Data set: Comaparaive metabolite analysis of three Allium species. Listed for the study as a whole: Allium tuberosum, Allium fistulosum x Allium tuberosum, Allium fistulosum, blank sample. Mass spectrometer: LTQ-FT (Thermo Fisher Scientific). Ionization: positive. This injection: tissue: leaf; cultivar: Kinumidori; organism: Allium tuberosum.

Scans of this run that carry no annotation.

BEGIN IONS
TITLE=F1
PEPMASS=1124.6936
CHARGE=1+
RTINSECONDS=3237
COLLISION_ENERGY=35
1066.6843 100
1065.8307 54
1106.6840 25
1105.6633 10
1067.7354 7
995.6226 7
994.7507 5
1096.7390 4
1038.7618 4
1095.5972 2
1107.6670 2
1065.0576 2
END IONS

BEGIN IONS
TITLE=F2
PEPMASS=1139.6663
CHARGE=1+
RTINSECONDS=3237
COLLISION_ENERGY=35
1081.5432 100
1121.5754 35
1082.5557 10
1122.5408 4
1010.4825 4
1053.6450 3
1111.6708 2
END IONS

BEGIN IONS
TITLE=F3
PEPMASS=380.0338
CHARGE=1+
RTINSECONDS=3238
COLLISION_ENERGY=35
311.8649 100
END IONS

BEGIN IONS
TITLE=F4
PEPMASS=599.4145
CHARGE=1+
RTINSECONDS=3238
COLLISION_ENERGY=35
507.3321 100
221.1598 63
581.3479 61
391.3188 19
299.1658 18
431.2965 16
419.2993 15
281.2371 14
387.3691 13
209.1791 13
287.1469 13
223.1007 12
543.3902 11
563.4811 11
377.2646 10
365.3076 10
237.1418 10
373.2988 10
275.1507 10
441.3359 10
207.0986 8
249.2796 8
413.4540 8
313.3080 8
247.2463 7
181.1203 7
261.2502 7
489.3568 7
235.2403 6
359.1584 6
541.3242 6
193.1722 6
443.2328 6
401.3546 5
263.2037 5
233.2743 5
END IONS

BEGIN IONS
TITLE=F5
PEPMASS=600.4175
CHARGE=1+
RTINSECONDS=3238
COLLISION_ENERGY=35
507.2913 100
581.3824 71
221.1662 54
582.3428 26
391.2316 24
508.4523 24
419.3391 18
209.1443 15
543.3185 13
441.4001 12
563.4098 12
299.2319 11
247.2109 11
377.2521 10
207.1936 10
431.2754 9
387.3303 9
203.2087 9
223.2847 9
365.2484 9
281.3118 8
233.2111 7
420.4722 7
235.1815 7
237.1269 7
489.3511 7
413.3040 7
392.2931 7
373.3585 6
222.1776 6
181.1989 6
311.2419 6
251.2906 6
249.2002 6
277.2281 5
359.3920 5
END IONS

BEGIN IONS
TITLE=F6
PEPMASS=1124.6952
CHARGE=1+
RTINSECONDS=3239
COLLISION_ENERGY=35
1066.6533 100
1065.6187 62
1106.6995 24
1105.7803 17
1067.6434 7
995.6254 6
994.5518 5
1038.5691 4
1096.6914 3
863.4298 3
1037.5789 2
1107.7745 2
END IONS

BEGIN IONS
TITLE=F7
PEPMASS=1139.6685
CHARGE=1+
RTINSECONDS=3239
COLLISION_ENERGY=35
1081.5369 100
1121.5863 38
1082.5977 10
1122.7207 5
1010.5957 5
1053.7515 3
1111.6001 2
END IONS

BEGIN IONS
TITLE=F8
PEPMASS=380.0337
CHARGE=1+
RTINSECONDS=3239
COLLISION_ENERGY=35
311.9248 100
END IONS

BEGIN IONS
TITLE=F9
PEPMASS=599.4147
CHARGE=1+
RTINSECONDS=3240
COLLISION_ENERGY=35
507.4007 100
581.4610 51
221.1552 43
391.1474 19
419.2780 16
299.3257 12
431.2774 12
387.3707 11
233.2663 10
543.4499 9
441.3749 9
413.2209 9
563.3868 8
207.1815 8
377.3301 8
209.1710 8
281.1429 8
401.2296 8
493.3945 8
313.1242 7
415.3273 6
235.1749 6
275.2520 6
396.4733 6
365.3516 6
489.3715 6
251.2317 6
311.2825 6
355.3491 6
203.1150 5
541.4370 5
223.1300 5
247.2549 5
261.2664 5
263.2574 5
443.3809 5
END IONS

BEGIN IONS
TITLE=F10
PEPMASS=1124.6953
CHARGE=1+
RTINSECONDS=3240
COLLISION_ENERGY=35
1066.6477 100
1065.6407 53
1106.6461 26
1105.6633 12
995.6509 8
1067.6831 7
994.7064 4
1096.6475 4
1038.6776 3
1095.6062 2
END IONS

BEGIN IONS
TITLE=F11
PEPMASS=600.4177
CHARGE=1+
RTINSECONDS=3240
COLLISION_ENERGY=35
507.3304 100
581.3835 86
221.1909 54
582.3866 38
508.2998 34
391.3218 14
419.3716 13
431.2629 12
387.3268 12
563.3985 12
287.3270 11
209.2416 11
377.2472 11
543.3718 10
281.2418 10
247.2657 10
365.3531 9
233.1372 9
223.1319 9
207.1609 9
441.2531 9
311.2303 9
251.2744 9
289.3111 8
489.3610 7
259.2491 7
273.2559 7
325.2185 6
277.0237 6
249.3152 6
222.1855 6
375.4125 6
564.3611 6
541.3956 6
261.2675 6
443.2482 6
END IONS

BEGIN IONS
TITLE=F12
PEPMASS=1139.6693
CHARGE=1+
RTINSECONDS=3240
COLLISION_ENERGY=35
1081.5922 100
1121.6123 39
1082.6729 6
1010.5269 4
1122.6987 3
1053.6096 3
1111.6648 3
END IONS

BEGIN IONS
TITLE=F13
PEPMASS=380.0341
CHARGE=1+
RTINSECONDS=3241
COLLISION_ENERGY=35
311.9268 100
END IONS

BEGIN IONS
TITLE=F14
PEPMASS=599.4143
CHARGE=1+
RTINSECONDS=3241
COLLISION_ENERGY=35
507.3275 100
581.3889 56
221.1366 41
391.3792 14
441.5189 12
299.3582 11
387.2737 10
563.4772 9
419.2574 9
365.3370 9
223.1320 9
235.2374 9
313.2913 8
489.4880 8
207.1812 8
359.2220 7
247.1364 7
389.3128 6
209.2125 6
543.4940 6
273.1691 6
275.1799 6
203.1895 6
181.1062 6
431.3683 6
237.1873 5
373.4081 5
377.3111 5
423.3679 5
287.1866 5
355.3366 5
311.2241 5
413.1793 4
289.1910 4
261.1598 4
249.2415 4
END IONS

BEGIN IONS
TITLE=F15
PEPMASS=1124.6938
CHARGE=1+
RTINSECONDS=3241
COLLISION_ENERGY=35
1066.6183 100
1065.6455 41
1106.6829 26
1105.7537 8
1067.6223 7
995.5989 7
1038.7004 4
1096.6908 4
994.5906 3
864.4423 2
1107.7396 2
863.5938 2
END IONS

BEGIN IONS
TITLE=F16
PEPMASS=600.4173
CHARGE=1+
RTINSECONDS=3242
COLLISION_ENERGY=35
507.3241 100
581.4329 66
221.1380 43
508.3696 26
582.4487 25
391.2769 18
299.2324 13
377.1888 13
431.3376 13
563.3698 13
419.2881 10
387.2686 9
365.2891 9
247.0794 9
281.3281 8
287.2920 8
209.2436 8
233.2326 7
493.3412 7
441.3665 7
275.3441 7
401.3021 6
413.3399 6
261.2181 6
313.3393 5
489.3271 5
286.1697 5
251.1834 5
443.3936 5
543.4008 5
415.4238 5
222.1342 5
259.2717 5
285.2118 5
273.2429 5
364.2544 5
END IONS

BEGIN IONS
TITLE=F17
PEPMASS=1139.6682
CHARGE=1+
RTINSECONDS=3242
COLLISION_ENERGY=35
1081.5911 100
1121.6329 38
1082.6956 9
1122.7338 5
1010.6061 4
1053.6875 3
1111.6665 3
END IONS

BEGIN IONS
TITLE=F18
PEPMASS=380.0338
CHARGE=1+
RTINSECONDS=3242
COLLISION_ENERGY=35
311.8644 100
END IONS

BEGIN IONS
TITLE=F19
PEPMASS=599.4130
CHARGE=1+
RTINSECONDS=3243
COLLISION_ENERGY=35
507.2916 100
581.4614 56
221.1057 40
391.2374 12
563.3300 10
431.3707 10
281.2330 10
365.3084 9
287.2797 8
299.3121 8
377.3293 8
493.3993 8
413.2866 7
237.1891 7
207.2328 7
387.2854 6
543.4595 6
415.2716 6
209.0916 6
223.1043 6
419.3530 6
489.3660 6
247.1826 6
273.3145 6
197.2298 5
364.3386 5
441.3085 5
203.2189 5
373.4029 5
319.1021 5
251.1817 5
311.2205 5
233.0541 5
189.1624 5
275.2955 4
303.1122 4
END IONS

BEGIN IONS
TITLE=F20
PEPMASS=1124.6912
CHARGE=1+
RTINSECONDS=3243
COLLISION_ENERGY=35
1066.6006 100
1065.5833 42
1106.6523 26
1105.6372 9
995.5955 7
1067.6025 5
994.5735 4
1096.7250 4
1038.6166 4
864.5470 2
END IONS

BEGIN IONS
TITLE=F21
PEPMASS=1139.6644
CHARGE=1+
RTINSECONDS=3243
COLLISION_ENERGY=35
1081.6182 100
1121.6011 41
1082.5552 9
1010.4921 4
1122.6187 4
1053.5493 3
1111.6422 3
END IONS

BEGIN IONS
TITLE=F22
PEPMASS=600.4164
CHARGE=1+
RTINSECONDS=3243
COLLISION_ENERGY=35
507.3080 100
581.3901 59
221.1001 43
508.3036 26
582.4131 22
391.2416 17
419.3107 14
441.2146 11
209.2062 10
563.3862 10
299.1986 10
275.2711 9
377.3230 9
431.2071 9
365.3117 9
207.1279 8
223.2104 7
373.2361 7
233.1974 7
247.2415 7
387.3913 7
287.2454 7
364.2546 6
313.3238 6
195.1967 6
251.2812 6
489.4935 6
263.2169 6
289.3251 5
197.2323 5
543.3384 5
401.3002 5
181.1605 5
564.4384 5
359.2487 5
222.2165 5
END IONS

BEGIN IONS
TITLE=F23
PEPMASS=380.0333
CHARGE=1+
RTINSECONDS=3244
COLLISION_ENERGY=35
311.9375 100
END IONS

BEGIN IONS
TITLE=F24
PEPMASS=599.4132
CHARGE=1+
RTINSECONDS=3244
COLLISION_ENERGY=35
507.3409 100
581.3978 71
221.1887 38
387.1915 12
233.1606 12
441.3726 11
299.1279 11
391.4152 11
377.2447 11
247.0996 10
543.4323 10
563.5130 9
431.4166 9
207.1314 9
281.2525 9
365.2897 7
396.3907 7
209.1595 7
275.3332 7
311.3085 7
364.2715 7
419.2635 7
203.2310 7
373.3142 6
489.2697 6
235.1665 6
389.3283 6
313.2689 6
237.1181 6
287.3277 5
197.1007 5
415.4344 5
541.4068 5
181.1750 5
223.2327 5
249.2068 5
END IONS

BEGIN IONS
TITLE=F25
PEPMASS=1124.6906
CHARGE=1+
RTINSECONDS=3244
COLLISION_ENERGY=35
1066.6371 100
1065.7700 41
1106.6644 29
1067.5649 8
995.6423 7
1105.7789 7
1096.5807 5
1038.7278 4
994.7634 4
864.4672 2
END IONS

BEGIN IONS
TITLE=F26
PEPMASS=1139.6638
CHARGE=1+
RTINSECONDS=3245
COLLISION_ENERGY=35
1081.5818 100
1121.5811 38
1082.6436 7
1010.5800 4
1122.6184 3
1111.7061 3
1053.6409 2
END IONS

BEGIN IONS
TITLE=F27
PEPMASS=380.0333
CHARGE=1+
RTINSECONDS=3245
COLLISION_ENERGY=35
311.9082 100
END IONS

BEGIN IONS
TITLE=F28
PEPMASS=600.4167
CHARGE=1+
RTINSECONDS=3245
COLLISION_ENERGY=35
507.3488 100
581.3712 68
221.1867 40
582.3878 27
508.3513 25
391.2371 15
377.2261 14
419.2150 12
441.4147 10
431.2896 10
563.3388 10
233.1405 9
299.2693 8
209.1949 8
281.1751 8
247.2553 7
287.2769 7
207.2239 6
273.2681 6
203.0712 6
401.3845 6
387.3473 6
373.1815 6
365.3253 6
392.2172 6
261.2890 6
489.4799 6
259.2581 6
493.3177 6
251.2035 5
223.2121 5
275.2073 5
237.2597 5
181.2116 5
544.4550 5
543.4485 5
END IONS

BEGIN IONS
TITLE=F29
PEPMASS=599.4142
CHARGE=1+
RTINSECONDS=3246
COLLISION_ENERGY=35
507.4219 100
581.3412 51
221.2728 31
391.2528 13
563.3868 11
299.1370 10
431.3988 9
387.2496 8
223.2619 8
281.2702 8
441.3524 8
209.1887 7
207.2280 7
543.5352 7
401.3199 7
233.2528 7
365.4210 7
506.8154 6
419.2431 6
493.3606 6
247.1576 6
289.1485 6
277.1648 6
203.0979 5
489.2792 5
377.2962 5
237.1378 5
373.3385 5
273.2925 5
261.1290 4
541.2991 4
287.2002 4
415.3443 4
235.2739 4
325.3454 4
275.2281 4
END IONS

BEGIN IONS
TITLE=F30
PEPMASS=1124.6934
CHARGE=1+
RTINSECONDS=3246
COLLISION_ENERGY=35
1066.6273 100
1065.6375 67
1106.6584 26
1105.6542 14
1067.6943 7
995.5958 7
994.6389 5
1038.6630 4
1096.6371 4
1037.6831 3
1095.6248 3
863.6018 2
864.5411 2
END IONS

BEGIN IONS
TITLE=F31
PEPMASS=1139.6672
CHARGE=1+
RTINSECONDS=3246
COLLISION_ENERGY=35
1081.6062 100
1121.6224 39
1082.6047 8
1122.6057 4
1010.6365 4
1111.6667 3
1053.6031 3
END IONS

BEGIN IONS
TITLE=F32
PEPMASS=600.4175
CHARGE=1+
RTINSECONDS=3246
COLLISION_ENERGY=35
507.3370 100
581.3784 64
221.1355 35
508.3859 29
582.3366 27
391.3112 14
299.2089 14
419.3431 12
563.3869 12
431.3060 11
365.3287 11
377.2411 10
364.1356 9
209.2374 9
207.0744 9
281.1565 8
441.3936 8
247.1485 8
223.1304 7
373.3313 7
275.1712 6
237.1425 6
203.2275 6
378.2549 6
313.2426 5
361.2151 5
387.2569 5
287.3185 5
222.2269 5
233.2435 5
181.1623 5
543.3918 5
541.3591 5
355.3122 5
235.1515 5
195.0762 5
END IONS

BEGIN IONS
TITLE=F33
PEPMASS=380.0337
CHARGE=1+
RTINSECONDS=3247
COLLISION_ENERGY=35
311.8937 100
310.0476 2
END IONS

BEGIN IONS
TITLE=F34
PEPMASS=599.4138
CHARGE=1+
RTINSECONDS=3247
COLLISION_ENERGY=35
507.3098 100
581.3749 54
221.0916 39
391.2812 18
281.2183 10
431.4009 10
299.1911 10
419.3884 9
441.2776 9
377.3089 8
207.1782 8
247.1919 8
563.4555 7
365.3768 7
181.1159 7
313.2639 7
233.2126 6
387.3831 6
203.1423 6
373.2877 6
364.3340 6
275.3279 6
285.2092 6
195.1809 6
415.3403 5
396.4308 5
413.3178 5
249.2396 5
235.2645 5
493.3346 5
197.2348 4
489.4100 4
211.2232 4
273.2850 4
543.3636 4
417.3416 4
END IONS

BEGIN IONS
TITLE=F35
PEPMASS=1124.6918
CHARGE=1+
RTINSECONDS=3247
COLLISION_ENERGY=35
1066.6793 100
1065.8773 49
1106.6604 28
1105.6479 8
1067.6062 7
995.6074 7
1038.6240 4
1096.6829 3
994.6331 3
864.4888 2
END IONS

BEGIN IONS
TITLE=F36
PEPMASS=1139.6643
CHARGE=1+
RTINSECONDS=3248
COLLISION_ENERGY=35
1081.5925 100
1121.5979 39
1082.5911 9
1010.4648 5
1122.6371 4
1111.5447 3
1053.5200 3
END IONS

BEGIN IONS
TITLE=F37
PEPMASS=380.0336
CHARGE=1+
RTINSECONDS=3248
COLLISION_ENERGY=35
311.9031 100
END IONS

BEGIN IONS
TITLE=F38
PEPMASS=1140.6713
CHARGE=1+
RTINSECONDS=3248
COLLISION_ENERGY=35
1081.6378 100
1082.6426 73
1121.6630 39
1122.6387 29
1010.6084 4
1112.6509 3
1011.5476 3
1083.7849 3
1053.6307 3
1111.7426 2
1054.6134 2
END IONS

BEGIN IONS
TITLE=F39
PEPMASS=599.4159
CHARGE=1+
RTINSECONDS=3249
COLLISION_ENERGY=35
507.3808 100
581.4501 57
221.2003 40
431.3925 18
391.4393 15
563.3853 15
247.1295 12
281.2418 12
419.4055 12
377.3080 12
209.1620 12
299.3120 11
387.2529 11
223.1228 10
441.3965 9
365.3451 9
273.1541 9
493.2507 8
275.2068 8
313.2135 8
237.1963 7
489.3891 6
207.2172 6
181.2309 6
541.6031 6
311.2823 6
235.1747 5
364.3765 5
543.4774 5
413.4080 5
373.2973 5
261.3155 5
343.2845 5
315.2953 4
285.0856 4
423.4178 4
END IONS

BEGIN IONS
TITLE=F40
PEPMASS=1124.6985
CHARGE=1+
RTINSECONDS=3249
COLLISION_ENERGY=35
1066.6812 100
1065.7734 30
1106.6897 27
1067.6355 8
995.6345 8
1105.7732 6
1038.6936 5
1096.7539 4
864.5312 3
1107.6898 2
END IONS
